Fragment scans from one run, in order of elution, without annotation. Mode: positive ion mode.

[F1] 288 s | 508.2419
peakList <- data.frame(moz = c(215.2334, 215.2603, 360.2035, 361.1884, 378.2163, 379.1971, 398.8380, 429.4356, 462.2373, 490.2310, 508.2410),
  ab = c(11, 3, 14, 50, 2, 100, 2, 2, 3, 5, 87))

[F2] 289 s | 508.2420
peakList <- data.frame(moz = c(66.9683, 360.2053, 361.1884, 379.1938),
  ab = c(4, 18, 34, 100))

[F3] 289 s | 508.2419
peakList <- data.frame(moz = c(147.0844, 215.2248, 215.2459, 304.2480, 336.8150, 360.2036, 361.1883, 379.1957, 462.2321, 490.2327, 508.2408),
  ab = c(3, 5, 20, 5, 3, 17, 56, 100, 3, 3, 72))

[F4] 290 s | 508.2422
peakList <- data.frame(moz = c(88.9711, 98.8743, 215.2446, 269.0590, 304.2552, 360.2048, 361.1876, 379.1961, 387.2261, 508.2400),
  ab = c(3, 3, 27, 3, 6, 14, 47, 100, 4, 68))

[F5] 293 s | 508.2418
peakList <- data.frame(moz = c(112.9547, 133.1555, 215.2332, 215.2572, 304.2578, 360.2043, 361.1883, 379.1984, 429.1689, 508.2406),
  ab = c(4, 3, 14, 11, 6, 17, 54, 100, 4, 77))

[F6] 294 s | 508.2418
peakList <- data.frame(moz = c(52.9354, 104.9235, 215.2381, 215.2641, 289.0819, 304.2535, 360.2036, 361.1884, 379.1985, 490.2257, 508.2406),
  ab = c(3, 4, 19, 7, 4, 4, 16, 63, 100, 6, 95))

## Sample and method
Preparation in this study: LC-accurate mass MS/MS in positive ESI mode with a PFP column; mixtures of compound standards.
Sample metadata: run type: standard; method: positive ESI, PFP column; material: mixture of reference compounds (metabolites and exposome chemicals)
Title: 2022 CASMI Contest - Raw Data
Keywords: CASMI Metabolomics
